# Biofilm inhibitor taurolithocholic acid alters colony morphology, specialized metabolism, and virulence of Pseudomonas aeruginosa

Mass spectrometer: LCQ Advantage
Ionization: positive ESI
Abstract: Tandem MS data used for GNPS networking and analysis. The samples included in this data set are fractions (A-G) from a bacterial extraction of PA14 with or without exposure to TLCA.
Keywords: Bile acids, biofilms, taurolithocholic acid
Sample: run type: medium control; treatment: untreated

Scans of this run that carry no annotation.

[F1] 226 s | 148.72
**TALL** 116.56
**MEDIUM** 134.43; 148.91
**SHORT** 72.51; 92.77; 104.83; 120.90; 122.71; 129.64

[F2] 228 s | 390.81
**TALL** 148.85; 166.62; 278.63
**MEDIUM** 260.49
**SHORT** 112.52; 259.79

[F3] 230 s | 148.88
**TALL** 116.54
**MEDIUM** 130.58; 134.55; 148.80
**SHORT** 72.44; 92.77; 115.63; 120.70; 129.77

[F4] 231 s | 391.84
**TALL** 148.88; 278.60
**MEDIUM** 166.64; 260.26
**SHORT** 149.92; 279.62

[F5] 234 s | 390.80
**TALL** 148.89; 166.65; 278.63
**MEDIUM** 260.37
**SHORT** 112.59

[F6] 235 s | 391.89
**TALL** 148.88; 278.62
**MEDIUM** 166.69; 260.31

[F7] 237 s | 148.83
**TALL** 116.54
**MEDIUM** 129.83; 134.34; 148.80
**SHORT** 72.73; 130.69; 137.27

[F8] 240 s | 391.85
**TALL** 148.87; 278.64
**MEDIUM** 166.63; 260.40
**SHORT** 112.46; 259.42; 279.67

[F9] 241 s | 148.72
**TALL** 116.61
**MEDIUM** 134.49; 148.90
**SHORT** 72.75; 104.92; 129.45

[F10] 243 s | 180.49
**TALL** 148.51; 162.73
**MEDIUM** 104.66; 122.47; 133.55; 134.60; 136.61; 163.42; 180.76
**SHORT** 98.70; 105.81; 138.86; 149.45; 161.89

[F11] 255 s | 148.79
**TALL** 116.53; 120.64; 148.86
**MEDIUM** 115.68; 119.52; 129.87; 134.60
**SHORT** 78.76; 130.62

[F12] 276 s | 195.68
**TALL** 163.54
**MEDIUM** 180.12; 181.41
**SHORT** 162.51; 183.42; 195.67
